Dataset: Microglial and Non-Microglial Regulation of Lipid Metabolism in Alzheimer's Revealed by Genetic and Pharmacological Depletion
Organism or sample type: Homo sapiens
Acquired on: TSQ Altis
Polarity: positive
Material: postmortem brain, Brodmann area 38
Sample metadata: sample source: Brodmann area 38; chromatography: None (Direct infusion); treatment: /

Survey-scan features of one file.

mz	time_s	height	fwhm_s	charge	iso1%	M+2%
773.8	3	1.9e5	6	-	-	-
488.5	4	1.5e5	5	-	-	-
736.9	5	3.2e5	4	-	-	-
776.8	5	2.4e5	6	-	-	-
747.5	5	2.4e5	4	-	-	-
703.1	5	2.0e5	7	-	-	-
759.2	7	1.6e5	6	-	-	-
792.9	7	2.6e5	6	-	-	-
639.1	7	2.0e5	7	-	-	-
828.7	10	2.5e5	6	-	-	-
